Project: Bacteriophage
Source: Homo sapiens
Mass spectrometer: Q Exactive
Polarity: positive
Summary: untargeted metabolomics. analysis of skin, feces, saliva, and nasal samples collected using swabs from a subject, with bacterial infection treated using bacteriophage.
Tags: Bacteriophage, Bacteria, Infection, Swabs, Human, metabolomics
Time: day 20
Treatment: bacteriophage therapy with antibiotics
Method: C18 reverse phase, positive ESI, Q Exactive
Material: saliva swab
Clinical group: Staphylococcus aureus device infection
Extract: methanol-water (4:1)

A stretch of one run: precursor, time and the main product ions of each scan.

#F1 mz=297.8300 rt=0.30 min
strong (>30%): 196.8783 212.8525
medium (5-30%): 112.8958 136.0619 193.1082 239.1143
weak (<5%): 104.1070 112.0869 139.9150 178.0985

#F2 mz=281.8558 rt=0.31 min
strong (>30%): 150.0776 196.8784
medium (5-30%): 98.9753 112.8959 158.9968 170.9966 177.0074 180.9042 189.0069
weak (<5%): 116.9858

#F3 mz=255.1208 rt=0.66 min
strong (>30%): 255.1190
medium (5-30%): 70.0655 154.9412 172.9523 177.0549 190.9629 209.0803 237.1247 237.1607
weak (<5%): 120.0827

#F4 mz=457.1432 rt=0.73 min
strong (>30%): 297.0380 315.0442
medium (5-30%): 172.9523 199.0646 217.0756 279.0315
weak (<5%): 125.0965 143.1070 245.0690 417.0903

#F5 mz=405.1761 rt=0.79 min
strong (>30%): 217.0752 245.0699
medium (5-30%): 199.0641 227.0594 245.0943 263.0798 302.1582 341.1639 345.1636 359.1754

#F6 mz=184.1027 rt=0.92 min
strong (>30%): 184.1030
medium (5-30%): 86.0966 98.0601 138.0913 161.0118 166.0854
weak (<5%): 56.9653 87.0441 125.0001 166.1230

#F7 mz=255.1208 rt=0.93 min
strong (>30%): 255.1212
medium (5-30%): 70.0652 84.9597 168.0377 172.9525 186.0470 230.0095 237.1105

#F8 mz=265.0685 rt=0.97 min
strong (>30%): 265.0690
medium (5-30%): 247.0962
weak (<5%): 75.9449 84.0748 84.0805 115.8412 167.0709 180.0645 205.0856

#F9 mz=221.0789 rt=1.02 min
strong (>30%): 221.0762
medium (5-30%): 90.9770 91.0544 123.0808 150.0552 161.0595 175.0758 179.0704 179.1065 203.0706

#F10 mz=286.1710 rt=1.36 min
strong (>30%): 286.1713
medium (5-30%): 244.9743 268.1614
weak (<5%): 59.8867 215.2336

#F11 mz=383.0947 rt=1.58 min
strong (>30%): 383.0938
medium (5-30%): 123.1264 268.8881 297.2195
weak (<5%): 62.9813

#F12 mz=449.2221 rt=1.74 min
strong (>30%): 346.1849 389.1895 449.2224
medium (5-30%): 59.9146 155.0675 266.9612 388.3548
weak (<5%): 59.0112

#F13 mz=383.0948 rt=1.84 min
strong (>30%): 383.0930
weak (<5%): 117.8398 127.0850

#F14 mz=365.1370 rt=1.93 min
strong (>30%): 347.1679 365.1356
medium (5-30%): 85.0399 319.1163
weak (<5%): 156.0607

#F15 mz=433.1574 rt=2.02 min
strong (>30%): 433.1584
medium (5-30%): 163.0744 165.0646 221.0905 262.9698 265.1164 318.8680
weak (<5%): 52.9494

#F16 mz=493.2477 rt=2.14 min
strong (>30%): 390.2103 433.2161 493.2479
medium (5-30%): 416.1903
weak (<5%): 70.0655 111.0416 127.0370 199.0944 208.0993 305.1546

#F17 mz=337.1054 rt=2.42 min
strong (>30%): 337.1052
medium (5-30%): 277.1417 319.0787
weak (<5%): 66.0476 70.0657 245.0822 279.1214 305.0664 319.1562 326.9877

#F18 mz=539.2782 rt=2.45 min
strong (>30%): 479.2466
medium (5-30%): 175.0370
weak (<5%): 181.0494 480.0720 480.2495

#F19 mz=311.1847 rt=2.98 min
strong (>30%): 209.1175 311.1822
medium (5-30%): 95.0857 121.1013 125.0599 125.0961 163.1118 181.1223 275.1654 293.1742

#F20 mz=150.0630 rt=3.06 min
strong (>30%): 106.0366 150.0628
medium (5-30%): 105.0333
weak (<5%): 78.0416 95.0489 96.0523

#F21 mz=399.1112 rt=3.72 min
strong (>30%): 197.0123 215.0228 399.1110
medium (5-30%): 179.0017 295.0855 313.0962
weak (<5%): 56.9654 160.9920 220.0287 237.0432

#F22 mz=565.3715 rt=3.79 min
strong (>30%): 565.3741
medium (5-30%): 83.0496 89.0596 149.0597 153.0547 167.0704 191.0706 201.0048 299.0785 327.0741

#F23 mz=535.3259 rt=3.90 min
strong (>30%): 535.3196
medium (5-30%): 89.0597 95.0490 97.0651 107.0857 133.0860 193.1198 335.1834 379.2103 419.2417

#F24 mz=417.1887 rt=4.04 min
strong (>30%): 233.0788 417.1847
medium (5-30%): 167.0702 181.0495
weak (<5%): 95.0486 107.0851 149.0591 191.0692 207.0979 359.2183

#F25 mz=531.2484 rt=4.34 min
strong (>30%): 128.9860 146.9965 149.0486 203.0594 247.0491 259.1219 277.1328 303.1118 321.1223 457.1750

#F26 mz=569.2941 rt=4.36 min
strong (>30%): 569.2906
medium (5-30%): 59.0498 69.0702 97.1013 107.0856 125.0961 189.1122 211.0945 227.1279 381.1879

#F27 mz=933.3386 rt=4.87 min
strong (>30%): 149.0599 197.0122 267.0542 371.0805 451.0370 469.0475 619.2252
medium (5-30%): 215.0227 285.0647 327.0543

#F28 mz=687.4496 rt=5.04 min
strong (>30%): 371.1893 389.1987
medium (5-30%): 57.0342 89.0599 133.0870 245.0467 335.1656 351.1628 353.1773 412.2145

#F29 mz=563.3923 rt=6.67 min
strong (>30%): 207.1356
medium (5-30%): 124.0495 165.0887 207.1007 249.1464 251.1257 267.1571 337.2341
weak (<5%): 266.1491 563.3903

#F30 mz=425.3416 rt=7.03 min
strong (>30%): 425.3378
medium (5-30%): 57.0704 59.0497 81.0700 95.0856 109.1014 119.0852 123.1168 135.1169 407.3322

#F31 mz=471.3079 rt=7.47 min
strong (>30%): 215.1044
medium (5-30%): 61.9350 158.8515 176.9445 271.9207 295.0242 375.9841

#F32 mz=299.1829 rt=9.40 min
strong (>30%): 299.1835
medium (5-30%): 162.9976 253.1784
weak (<5%): 49.9999 51.9351 236.1301

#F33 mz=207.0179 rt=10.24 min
strong (>30%): 115.9641 133.9747
medium (5-30%): 116.9720 156.9908 165.9911 184.0016
weak (<5%): 102.9563 138.9802 142.9749 207.0174
